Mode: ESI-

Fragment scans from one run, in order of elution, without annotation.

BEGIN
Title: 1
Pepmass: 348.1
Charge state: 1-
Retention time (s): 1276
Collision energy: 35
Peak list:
206.9[100]
208.1[4]
279.0[2]
290.8[30]
304.0[93]
305.1[5]
END

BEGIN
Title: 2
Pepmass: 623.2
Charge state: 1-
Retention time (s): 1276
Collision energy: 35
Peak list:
306.1[2]
356.1[1]
393.0[1]
401.6[2]
486.7[2]
545.2[12]
554.6[2]
563.9[2]
575.9[2]
577.0[100]
578.0[4]
578.9[1]
580.5[1]
604.1[3]
END

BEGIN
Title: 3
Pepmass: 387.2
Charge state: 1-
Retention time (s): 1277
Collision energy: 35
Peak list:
113.0[7]
163.1[65]
164.1[11]
207.1[100]
208.1[6]
223.0[6]
224.0[9]
248.1[13]
341.0[25]
343.9[13]
347.8[26]
348.8[6]
350.4[8]
369.1[41]
END

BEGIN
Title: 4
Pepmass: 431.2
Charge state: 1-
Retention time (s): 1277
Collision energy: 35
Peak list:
178.9[10]
207.1[5]
223.1[5]
224.8[6]
304.1[5]
347.8[10]
363.0[5]
363.8[3]
383.8[3]
385.0[100]
385.9[21]
399.8[1]
411.2[2]
412.9[1]
END

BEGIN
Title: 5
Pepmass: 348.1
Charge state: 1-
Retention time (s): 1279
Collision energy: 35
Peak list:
207.0[99]
208.1[5]
279.0[3]
280.8[1]
290.9[29]
304.0[100]
305.0[7]
320.9[1]
END

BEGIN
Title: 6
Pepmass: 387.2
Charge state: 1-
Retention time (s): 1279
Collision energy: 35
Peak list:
163.0[48]
164.1[5]
207.0[100]
208.0[13]
222.9[6]
224.0[5]
248.1[3]
318.7[5]
341.0[15]
344.0[14]
348.0[12]
367.8[4]
369.1[27]
370.1[6]
END

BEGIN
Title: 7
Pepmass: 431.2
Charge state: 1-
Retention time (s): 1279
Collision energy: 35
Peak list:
161.0[4]
179.0[13]
207.1[4]
223.0[6]
224.8[2]
304.1[3]
347.4[2]
348.0[5]
351.1[2]
361.8[2]
363.6[2]
384.5[15]
385.1[100]
386.1[25]
END

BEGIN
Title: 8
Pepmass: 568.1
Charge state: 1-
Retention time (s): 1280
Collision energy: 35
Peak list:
207.0[20]
304.0[15]
322.8[2]
325.1[4]
347.9[100]
349.0[4]
404.9[2]
431.1[3]
498.9[3]
500.7[5]
520.7[24]
521.8[9]
522.8[6]
524.9[2]
END

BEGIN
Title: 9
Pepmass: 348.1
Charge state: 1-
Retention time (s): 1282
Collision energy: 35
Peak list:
207.0[100]
208.0[4]
278.8[3]
280.9[1]
290.9[28]
304.0[99]
305.1[5]
320.9[1]
END

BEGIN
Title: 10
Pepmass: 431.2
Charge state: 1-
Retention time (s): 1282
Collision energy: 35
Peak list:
161.0[2]
179.1[3]
222.9[3]
223.9[1]
224.9[1]
268.9[2]
304.1[2]
347.8[6]
362.9[2]
385.0[100]
386.0[20]
412.6[1]
END

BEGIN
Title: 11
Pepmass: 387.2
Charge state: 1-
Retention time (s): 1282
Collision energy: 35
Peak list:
163.0[70]
207.0[100]
208.1[15]
225.1[10]
248.2[8]
318.9[9]
328.9[8]
341.0[23]
344.1[11]
347.7[23]
349.0[9]
349.9[9]
369.0[24]
370.0[11]
END

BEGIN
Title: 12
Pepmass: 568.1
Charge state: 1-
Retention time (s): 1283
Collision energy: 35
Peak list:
207.0[22]
219.1[2]
304.1[24]
347.2[8]
347.9[100]
348.9[2]
404.9[2]
416.7[4]
484.1[3]
500.9[6]
508.9[4]
520.8[20]
522.0[12]
523.0[4]
END

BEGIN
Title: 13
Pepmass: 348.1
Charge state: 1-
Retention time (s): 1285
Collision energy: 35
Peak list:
207.0[95]
208.1[4]
278.9[2]
281.0[1]
290.9[31]
304.0[100]
305.1[6]
END

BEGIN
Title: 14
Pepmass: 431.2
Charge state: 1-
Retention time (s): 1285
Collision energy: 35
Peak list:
153.0[1]
160.9[1]
179.1[3]
222.7[4]
224.9[1]
347.9[4]
363.0[1]
385.0[100]
386.1[21]
412.4[1]
END

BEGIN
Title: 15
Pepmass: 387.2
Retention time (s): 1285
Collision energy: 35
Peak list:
163.2[68]
207.0[100]
208.0[15]
224.0[17]
248.0[10]
318.9[10]
329.0[16]
330.7[9]
339.7[16]
341.1[43]
344.1[21]
348.0[52]
350.0[13]
368.9[14]
END

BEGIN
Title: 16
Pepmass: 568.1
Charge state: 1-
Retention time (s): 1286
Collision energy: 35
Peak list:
207.0[23]
218.8[5]
304.1[28]
347.9[100]
349.0[3]
461.8[3]
471.5[3]
484.3[7]
498.6[6]
501.0[5]
511.0[3]
520.9[30]
521.8[21]
522.7[6]
END

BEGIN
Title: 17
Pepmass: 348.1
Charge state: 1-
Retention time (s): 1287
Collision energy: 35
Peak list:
206.9[100]
207.9[4]
278.9[3]
281.0[1]
290.8[27]
304.0[99]
305.2[4]
END

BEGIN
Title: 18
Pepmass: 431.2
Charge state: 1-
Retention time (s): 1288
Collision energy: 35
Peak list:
160.9[2]
178.9[2]
205.2[1]
223.0[4]
225.0[1]
347.9[3]
363.1[1]
385.0[100]
386.1[15]
END

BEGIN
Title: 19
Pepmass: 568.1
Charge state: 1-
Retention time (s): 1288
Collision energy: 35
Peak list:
180.9[3]
207.0[10]
218.9[3]
304.0[12]
347.8[100]
348.8[4]
498.7[4]
499.6[3]
500.7[6]
508.9[3]
520.0[3]
520.8[14]
522.0[11]
548.5[4]
END

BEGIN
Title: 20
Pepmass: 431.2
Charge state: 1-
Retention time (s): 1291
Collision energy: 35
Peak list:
161.0[2]
179.0[2]
205.2[1]
223.0[5]
347.9[2]
385.0[100]
386.0[17]
END

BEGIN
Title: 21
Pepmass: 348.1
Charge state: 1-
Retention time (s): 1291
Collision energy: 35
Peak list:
207.0[100]
208.1[4]
278.9[3]
280.9[1]
290.9[28]
304.0[98]
305.0[5]
320.9[2]
END

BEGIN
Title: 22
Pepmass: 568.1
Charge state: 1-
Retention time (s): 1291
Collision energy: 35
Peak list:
180.8[11]
207.1[18]
219.0[4]
304.0[16]
305.2[4]
347.1[4]
347.9[100]
484.9[3]
498.6[5]
500.9[9]
520.9[13]
521.9[5]
522.7[4]
548.5[2]
END

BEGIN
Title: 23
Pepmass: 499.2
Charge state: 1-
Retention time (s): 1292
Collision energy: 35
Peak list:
278.8[12]
320.8[10]
328.0[10]
362.9[11]
413.7[18]
414.8[17]
416.0[31]
429.9[21]
430.6[21]
442.8[17]
452.9[100]
453.8[53]
455.4[18]
480.7[39]
END

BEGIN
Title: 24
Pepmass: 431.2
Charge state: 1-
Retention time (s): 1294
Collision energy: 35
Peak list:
161.0[1]
179.1[1]
205.2[2]
223.0[4]
347.9[1]
385.0[100]
385.9[19]
END

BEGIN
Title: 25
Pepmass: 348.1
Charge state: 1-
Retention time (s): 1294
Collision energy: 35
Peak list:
207.0[100]
208.0[3]
279.0[2]
290.9[28]
303.9[98]
305.0[5]
320.9[1]
END

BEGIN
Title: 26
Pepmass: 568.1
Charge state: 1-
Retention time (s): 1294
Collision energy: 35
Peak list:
180.8[3]
207.0[15]
304.0[13]
347.9[100]
348.9[5]
396.4[2]
432.9[3]
498.9[5]
499.9[3]
501.0[7]
520.7[11]
522.2[10]
523.1[10]
525.2[2]
END

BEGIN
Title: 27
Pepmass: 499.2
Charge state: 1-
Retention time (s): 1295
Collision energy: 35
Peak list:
275.1[15]
408.0[16]
411.1[39]
416.1[100]
430.9[18]
440.8[42]
443.1[21]
451.8[63]
453.1[48]
454.0[88]
455.2[15]
463.1[17]
464.1[15]
480.2[15]
END

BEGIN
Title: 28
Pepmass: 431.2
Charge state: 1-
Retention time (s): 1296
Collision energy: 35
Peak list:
160.9[2]
179.0[4]
205.1[2]
223.0[5]
224.9[2]
347.7[3]
363.3[1]
385.0[100]
386.0[15]
END

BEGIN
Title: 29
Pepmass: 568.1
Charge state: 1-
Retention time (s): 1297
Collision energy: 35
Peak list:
180.9[3]
207.1[19]
304.1[16]
324.9[4]
347.8[100]
416.1[5]
431.8[4]
498.8[4]
500.6[7]
510.5[4]
520.9[15]
521.7[6]
522.8[7]
551.3[4]
END

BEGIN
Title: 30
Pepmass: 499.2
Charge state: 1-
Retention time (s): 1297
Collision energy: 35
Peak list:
346.9[10]
408.1[12]
411.3[22]
415.9[57]
419.0[18]
429.0[14]
430.0[15]
441.1[14]
443.0[21]
451.3[26]
453.2[100]
454.3[21]
455.2[12]
462.1[12]
END

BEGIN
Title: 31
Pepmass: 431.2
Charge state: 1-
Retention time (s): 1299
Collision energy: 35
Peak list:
143.0[1]
161.0[4]
178.9[13]
205.1[1]
223.0[4]
225.0[7]
348.0[3]
363.0[2]
385.0[100]
386.1[23]
END

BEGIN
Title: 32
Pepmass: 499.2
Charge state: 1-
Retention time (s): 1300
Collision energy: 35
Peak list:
411.1[60]
413.1[22]
416.0[100]
429.8[23]
430.7[64]
431.8[39]
440.8[35]
442.9[36]
451.1[26]
453.1[90]
453.9[55]
454.9[27]
456.0[20]
479.7[23]
END

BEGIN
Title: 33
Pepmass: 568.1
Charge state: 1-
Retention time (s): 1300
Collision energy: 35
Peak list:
180.9[4]
207.0[20]
219.0[5]
304.1[12]
347.8[100]
348.7[3]
405.1[2]
498.4[2]
499.9[3]
501.0[7]
520.2[5]
521.2[9]
522.0[8]
522.8[10]
END

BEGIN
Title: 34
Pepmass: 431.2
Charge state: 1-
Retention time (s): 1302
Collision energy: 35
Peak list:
143.0[3]
161.0[5]
178.9[29]
180.0[1]
205.1[1]
223.0[4]
225.0[14]
226.0[1]
304.0[2]
347.9[5]
362.8[1]
363.7[1]
385.0[100]
386.0[18]
END

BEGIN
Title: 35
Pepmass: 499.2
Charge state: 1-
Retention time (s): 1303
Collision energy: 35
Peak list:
349.0[17]
361.9[13]
411.2[39]
412.2[19]
414.8[13]
415.9[100]
430.5[27]
431.8[22]
438.0[15]
451.1[17]
451.9[15]
452.9[43]
480.0[33]
482.2[16]
END

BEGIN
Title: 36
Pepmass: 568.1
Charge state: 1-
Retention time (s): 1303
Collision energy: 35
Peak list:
180.9[8]
207.0[18]
219.0[7]
304.0[17]
347.7[100]
405.0[3]
484.7[4]
500.9[6]
508.1[3]
520.9[12]
521.7[14]
523.0[10]
549.0[3]
551.2[7]
END

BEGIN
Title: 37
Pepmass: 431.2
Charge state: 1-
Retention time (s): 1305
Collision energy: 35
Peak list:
130.9[2]
143.1[3]
161.0[6]
178.9[59]
180.0[2]
205.0[2]
223.0[6]
224.9[43]
225.9[2]
265.2[3]
347.9[4]
362.9[3]
385.0[100]
386.1[22]
END

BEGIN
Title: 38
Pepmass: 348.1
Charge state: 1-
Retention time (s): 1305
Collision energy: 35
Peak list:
207.0[96]
208.1[3]
278.9[2]
281.0[1]
290.9[26]
304.1[100]
305.0[5]
END

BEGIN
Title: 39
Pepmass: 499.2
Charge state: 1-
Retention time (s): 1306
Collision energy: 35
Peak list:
357.2[19]
411.1[45]
414.1[21]
414.8[42]
416.0[100]
429.2[19]
430.8[78]
442.8[21]
451.0[27]
452.4[45]
453.3[26]
454.0[51]
455.0[35]
480.4[30]
END

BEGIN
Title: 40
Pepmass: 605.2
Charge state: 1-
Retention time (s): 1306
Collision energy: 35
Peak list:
218.9[100]
220.0[5]
361.1[5]
392.2[2]
520.5[4]
535.8[3]
536.8[4]
537.9[4]
546.3[3]
556.8[5]
557.8[11]
558.9[7]
570.5[3]
587.3[4]
END

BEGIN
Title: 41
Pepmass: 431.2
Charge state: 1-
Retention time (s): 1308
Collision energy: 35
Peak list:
131.0[3]
142.9[7]
161.0[10]
178.8[100]
180.0[4]
205.0[1]
223.1[4]
225.0[52]
226.0[2]
235.2[1]
348.0[3]
351.2[1]
385.0[95]
386.1[17]
END

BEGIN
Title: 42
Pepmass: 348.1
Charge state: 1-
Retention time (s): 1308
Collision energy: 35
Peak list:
207.0[98]
208.0[3]
278.9[2]
290.8[28]
304.0[100]
305.0[7]
END

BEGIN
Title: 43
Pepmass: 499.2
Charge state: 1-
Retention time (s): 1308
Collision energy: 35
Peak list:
357.0[14]
363.2[15]
415.0[24]
416.0[100]
425.8[22]
430.8[32]
431.9[29]
443.0[27]
450.8[17]
452.0[20]
453.1[37]
453.9[48]
455.9[24]
480.1[21]
END

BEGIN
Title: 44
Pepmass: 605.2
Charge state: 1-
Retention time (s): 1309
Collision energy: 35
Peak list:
218.8[100]
219.9[2]
385.1[6]
398.1[2]
452.6[2]
535.9[4]
536.7[4]
537.8[3]
546.4[2]
557.7[2]
558.9[5]
559.9[2]
563.4[1]
583.4[4]
END

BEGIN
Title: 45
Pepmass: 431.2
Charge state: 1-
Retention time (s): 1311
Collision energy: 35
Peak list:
142.9[5]
149.1[2]
161.0[6]
179.0[100]
180.0[4]
207.0[2]
224.8[44]
225.8[3]
265.1[2]
289.1[1]
348.0[2]
385.0[37]
386.1[5]
412.5[2]
END

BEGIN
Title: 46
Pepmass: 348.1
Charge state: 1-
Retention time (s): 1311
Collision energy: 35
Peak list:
207.0[98]
208.2[6]
278.8[3]
280.9[1]
290.9[26]
304.0[100]
305.1[7]
END

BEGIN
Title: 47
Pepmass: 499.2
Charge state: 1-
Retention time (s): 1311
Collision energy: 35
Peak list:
244.0[23]
366.2[18]
369.5[35]
416.0[100]
431.0[73]
431.9[53]
442.8[30]
451.1[50]
452.2[31]
453.1[85]
454.1[33]
455.0[20]
456.0[26]
480.2[46]
END

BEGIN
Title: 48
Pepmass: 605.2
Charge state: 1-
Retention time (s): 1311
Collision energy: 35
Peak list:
218.8[100]
220.0[2]
363.3[1]
364.3[1]
379.9[3]
384.9[4]
422.4[1]
489.4[1]
535.9[2]
557.8[4]
558.8[7]
559.9[2]
585.5[2]
586.8[1]
END

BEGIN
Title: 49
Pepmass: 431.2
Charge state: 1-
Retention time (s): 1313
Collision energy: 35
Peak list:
142.9[8]
149.0[2]
161.0[10]
178.9[100]
180.0[4]
207.0[1]
223.2[2]
224.9[42]
226.0[2]
265.1[3]
347.9[5]
363.9[1]
385.1[16]
386.1[3]
END

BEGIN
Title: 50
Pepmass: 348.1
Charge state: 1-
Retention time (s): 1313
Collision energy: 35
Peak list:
207.0[87]
208.1[5]
278.9[3]
281.0[1]
290.9[31]
291.9[1]
304.1[100]
305.2[8]
320.9[2]
END

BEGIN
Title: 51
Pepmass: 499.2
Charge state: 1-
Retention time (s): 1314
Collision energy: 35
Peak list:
307.1[24]
336.2[18]
352.7[16]
364.1[14]
414.9[23]
415.9[100]
417.2[16]
430.9[24]
432.0[16]
452.4[85]
453.1[56]
454.1[32]
480.3[20]
482.1[18]
END

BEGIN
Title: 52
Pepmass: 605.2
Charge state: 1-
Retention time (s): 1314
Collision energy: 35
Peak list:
217.0[2]
219.0[100]
220.0[5]
385.0[4]
418.2[1]
434.1[2]
467.9[2]
535.1[2]
536.5[3]
537.5[2]
557.4[3]
558.3[4]
558.9[3]
559.9[2]
END

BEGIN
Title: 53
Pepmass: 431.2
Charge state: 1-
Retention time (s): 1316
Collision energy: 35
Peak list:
143.0[8]
149.0[1]
161.1[8]
178.9[100]
179.9[5]
225.0[43]
225.9[3]
265.3[2]
307.1[1]
347.8[1]
362.4[1]
384.4[1]
385.0[9]
END

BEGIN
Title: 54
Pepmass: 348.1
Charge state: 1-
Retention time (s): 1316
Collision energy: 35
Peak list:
207.0[100]
208.0[5]
278.8[3]
280.9[2]
290.8[26]
292.0[1]
304.0[99]
305.0[8]
END

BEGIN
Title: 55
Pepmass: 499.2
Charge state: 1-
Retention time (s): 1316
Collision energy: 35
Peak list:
321.8[19]
359.9[27]
370.2[18]
409.3[21]
415.8[100]
420.0[26]
431.2[22]
437.7[28]
440.8[21]
442.9[42]
451.2[68]
452.9[82]
454.9[33]
480.3[54]
END

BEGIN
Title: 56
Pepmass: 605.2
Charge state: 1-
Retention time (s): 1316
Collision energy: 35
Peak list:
218.8[100]
219.9[6]
292.9[2]
385.1[2]
469.6[3]
502.7[2]
535.8[3]
538.0[4]
545.6[2]
557.8[2]
558.9[7]
566.5[2]
586.4[4]
603.2[2]
END

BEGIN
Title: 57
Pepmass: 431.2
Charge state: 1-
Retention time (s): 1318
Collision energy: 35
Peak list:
131.1[3]
143.0[11]
161.1[9]
179.0[100]
180.0[4]
223.1[1]
224.8[51]
225.9[3]
303.8[1]
347.9[5]
351.2[3]
363.2[3]
385.0[17]
386.0[3]
END

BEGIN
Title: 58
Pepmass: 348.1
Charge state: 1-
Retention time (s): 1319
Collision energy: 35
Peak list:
207.0[100]
208.0[3]
278.8[3]
281.0[1]
290.8[28]
302.7[1]
304.0[93]
305.0[5]
END

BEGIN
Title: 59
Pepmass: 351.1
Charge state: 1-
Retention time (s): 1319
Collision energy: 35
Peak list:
101.1[4]
112.9[8]
175.0[5]
209.0[8]
231.1[9]
249.0[100]
250.1[10]
267.1[3]
291.0[4]
291.9[3]
292.9[29]
295.0[4]
306.0[8]
333.0[18]
END

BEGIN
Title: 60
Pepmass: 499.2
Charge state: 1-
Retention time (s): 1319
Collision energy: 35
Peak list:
211.9[29]
359.0[35]
364.0[38]
407.9[25]
416.1[94]
430.6[35]
442.5[29]
450.8[47]
451.8[42]
453.1[100]
454.0[80]
454.9[49]
456.1[65]
480.9[23]
END

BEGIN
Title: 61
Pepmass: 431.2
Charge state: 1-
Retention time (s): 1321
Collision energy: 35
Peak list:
143.0[8]
148.9[3]
161.0[8]
178.9[100]
180.1[5]
224.9[42]
226.0[3]
304.0[4]
347.7[11]
351.0[4]
362.8[10]
363.7[3]
385.0[28]
386.0[6]
END

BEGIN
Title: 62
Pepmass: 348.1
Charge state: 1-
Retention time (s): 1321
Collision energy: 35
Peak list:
207.0[97]
208.1[3]
278.9[4]
290.8[26]
304.0[100]
305.1[5]
320.9[1]
END

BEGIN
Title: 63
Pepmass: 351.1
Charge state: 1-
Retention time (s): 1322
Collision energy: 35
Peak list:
101.0[4]
113.0[12]
174.9[3]
209.0[6]
231.0[10]
249.0[100]
250.0[9]
290.9[3]
291.9[5]
292.9[24]
305.2[2]
306.0[9]
333.1[16]
334.1[2]
END

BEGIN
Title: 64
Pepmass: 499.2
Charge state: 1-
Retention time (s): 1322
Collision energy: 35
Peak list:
258.5[28]
329.1[20]
351.0[27]
363.2[19]
414.7[22]
416.0[98]
420.9[33]
430.9[90]
432.0[37]
442.8[33]
452.0[32]
453.0[100]
454.1[23]
479.9[55]
END

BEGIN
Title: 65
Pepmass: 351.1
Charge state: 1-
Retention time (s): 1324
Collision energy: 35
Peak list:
101.1[4]
112.9[10]
175.0[5]
209.1[6]
230.9[9]
249.0[100]
250.0[9]
267.0[3]
291.1[3]
292.0[4]
292.9[20]
306.0[7]
333.0[17]
334.0[2]
END

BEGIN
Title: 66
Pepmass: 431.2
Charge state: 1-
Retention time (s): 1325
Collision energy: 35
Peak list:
179.0[99]
180.0[6]
207.0[12]
224.8[51]
225.9[5]
267.1[7]
304.1[7]
347.9[32]
351.0[28]
361.9[6]
363.0[30]
385.0[100]
386.1[19]
412.9[5]
END

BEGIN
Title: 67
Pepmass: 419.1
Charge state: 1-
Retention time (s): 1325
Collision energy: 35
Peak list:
209.1[2]
210.1[1]
306.1[4]
349.8[4]
350.9[100]
352.1[14]
372.3[1]
373.0[19]
373.9[2]
END

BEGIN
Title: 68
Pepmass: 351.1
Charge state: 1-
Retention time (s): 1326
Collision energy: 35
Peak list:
101.0[4]
113.0[9]
209.0[5]
230.9[10]
249.0[100]
250.1[9]
267.1[3]
290.9[3]
291.9[4]
292.9[21]
294.8[3]
306.0[6]
333.1[18]
334.1[3]
END

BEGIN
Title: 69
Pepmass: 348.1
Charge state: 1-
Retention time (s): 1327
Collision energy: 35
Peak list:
206.9[94]
208.0[5]
278.9[2]
290.9[27]
304.0[100]
305.1[8]
END

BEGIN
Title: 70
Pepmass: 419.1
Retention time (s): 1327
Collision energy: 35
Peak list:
209.0[3]
306.0[2]
349.8[4]
351.0[100]
352.1[13]
373.0[21]
374.0[3]
401.0[1]
END

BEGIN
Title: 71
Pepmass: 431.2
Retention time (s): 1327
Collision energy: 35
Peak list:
179.0[38]
180.1[7]
207.0[7]
225.0[37]
267.1[5]
304.0[7]
347.9[32]
351.1[48]
352.2[6]
363.1[38]
364.4[18]
385.1[100]
388.0[6]
413.7[6]
END

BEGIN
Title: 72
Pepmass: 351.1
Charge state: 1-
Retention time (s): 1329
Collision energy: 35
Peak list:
101.0[3]
113.0[10]
174.9[2]
209.0[4]
231.0[11]
249.1[100]
250.1[11]
267.1[3]
291.0[2]
293.0[13]
305.3[6]
306.1[4]
333.1[19]
334.1[3]
END

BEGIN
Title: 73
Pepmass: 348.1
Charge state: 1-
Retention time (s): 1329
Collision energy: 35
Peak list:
207.0[100]
208.0[3]
278.8[3]
290.8[27]
304.0[94]
305.0[7]
320.9[1]
END

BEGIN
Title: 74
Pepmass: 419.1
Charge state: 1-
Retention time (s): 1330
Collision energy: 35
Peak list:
209.0[2]
306.0[2]
349.9[4]
351.0[100]
352.1[13]
371.4[1]
373.0[25]
374.0[4]
END

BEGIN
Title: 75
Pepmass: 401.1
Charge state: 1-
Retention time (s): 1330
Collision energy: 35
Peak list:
218.9[6]
269.0[5]
289.6[5]
317.2[6]
332.9[66]
334.0[19]
341.0[10]
353.9[11]
355.1[100]
356.2[12]
357.2[28]
370.0[7]
373.8[5]
383.1[9]
END

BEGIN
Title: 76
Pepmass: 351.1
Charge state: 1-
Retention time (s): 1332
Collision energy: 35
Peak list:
101.0[3]
113.0[10]
174.9[4]
209.1[4]
231.0[10]
249.0[100]
250.1[10]
291.1[3]
292.0[2]
292.9[12]
305.1[7]
306.0[4]
333.0[16]
334.0[3]
END

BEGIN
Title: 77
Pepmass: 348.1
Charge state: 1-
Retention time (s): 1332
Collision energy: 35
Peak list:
207.0[100]
208.1[3]
278.9[3]
290.9[26]
303.0[2]
304.0[95]
305.1[5]
END

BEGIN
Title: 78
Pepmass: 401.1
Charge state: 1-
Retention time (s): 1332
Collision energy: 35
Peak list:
218.9[6]
220.0[6]
221.0[6]
239.3[6]
332.0[18]
333.0[36]
333.8[17]
342.7[6]
355.0[100]
356.4[14]
357.2[35]
358.0[11]
370.1[12]
382.9[11]
END

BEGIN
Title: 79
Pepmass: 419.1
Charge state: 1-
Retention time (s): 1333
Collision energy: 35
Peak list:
209.1[2]
306.1[2]
349.8[4]
351.0[100]
352.1[15]
373.0[29]
374.0[5]
END

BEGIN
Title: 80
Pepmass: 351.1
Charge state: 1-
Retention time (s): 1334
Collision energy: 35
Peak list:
101.1[3]
113.0[8]
174.9[3]
209.0[3]
231.0[9]
249.0[100]
250.1[9]
267.0[3]
292.0[3]
292.8[13]
305.1[9]
306.0[3]
333.1[14]
334.1[4]
END

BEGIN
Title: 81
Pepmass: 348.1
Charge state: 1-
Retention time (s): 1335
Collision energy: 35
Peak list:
206.9[100]
208.0[4]
278.8[3]
290.9[26]
304.0[94]
305.1[5]
END

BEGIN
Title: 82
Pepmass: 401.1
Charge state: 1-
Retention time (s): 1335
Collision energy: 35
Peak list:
218.9[5]
220.1[7]
220.9[14]
316.5[6]
332.0[8]
333.0[19]
334.0[11]
354.5[9]
355.1[100]
356.1[10]
356.9[7]
370.0[6]
381.1[6]
382.5[11]
END

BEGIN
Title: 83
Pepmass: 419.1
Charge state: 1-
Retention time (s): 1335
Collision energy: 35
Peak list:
209.1[2]
306.1[3]
350.0[7]
351.0[100]
352.1[15]
372.9[28]
374.0[4]
END

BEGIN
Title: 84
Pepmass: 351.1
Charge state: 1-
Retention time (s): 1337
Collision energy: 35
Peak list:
100.9[3]
112.9[10]
175.0[5]
209.1[5]
231.0[7]
249.0[100]
250.1[8]
267.0[2]
292.0[2]
292.9[15]
305.2[17]
306.1[4]
333.0[16]
334.2[4]
END

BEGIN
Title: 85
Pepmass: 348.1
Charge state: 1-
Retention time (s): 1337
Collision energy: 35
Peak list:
207.0[96]
208.0[4]
278.9[2]
281.0[1]
290.8[30]
304.0[100]
305.0[6]
END

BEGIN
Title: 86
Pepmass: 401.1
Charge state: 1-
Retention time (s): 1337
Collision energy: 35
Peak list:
125.9[3]
193.1[3]
221.0[3]
246.1[4]
293.0[3]
316.7[3]
318.4[5]
332.9[32]
353.1[2]
354.9[100]
370.3[3]
373.6[5]
382.8[6]
393.2[3]
END

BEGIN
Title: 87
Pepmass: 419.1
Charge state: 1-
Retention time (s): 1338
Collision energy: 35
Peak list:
209.0[3]
306.1[3]
317.0[1]
349.9[9]
351.0[100]
352.0[15]
373.0[28]
374.1[3]
375.1[1]
END

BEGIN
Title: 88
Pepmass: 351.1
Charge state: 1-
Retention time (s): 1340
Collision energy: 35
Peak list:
113.0[9]
175.0[4]
209.0[9]
230.9[8]
249.0[100]
250.1[9]
267.2[4]
291.2[5]
291.9[5]
292.9[36]
295.0[6]
305.1[51]
306.0[13]
333.1[16]
END

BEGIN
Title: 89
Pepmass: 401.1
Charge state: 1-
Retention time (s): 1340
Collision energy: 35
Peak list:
198.2[5]
218.8[4]
219.8[9]
221.2[6]
293.1[4]
316.2[4]
316.9[5]
333.0[38]
334.1[4]
354.3[11]
355.1[100]
356.0[6]
357.0[11]
383.3[7]
END

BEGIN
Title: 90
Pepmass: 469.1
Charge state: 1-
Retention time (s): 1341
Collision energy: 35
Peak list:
160.9[12]
163.0[19]
218.9[16]
325.1[20]
327.1[15]
377.0[14]
378.1[13]
379.2[15]
401.8[15]
410.8[17]
422.2[25]
422.9[100]
423.8[11]
438.2[21]
END

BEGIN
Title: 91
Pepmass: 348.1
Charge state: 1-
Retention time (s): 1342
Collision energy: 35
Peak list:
207.0[99]
208.0[4]
278.9[3]
280.9[1]
290.8[26]
304.0[100]
305.0[6]
END
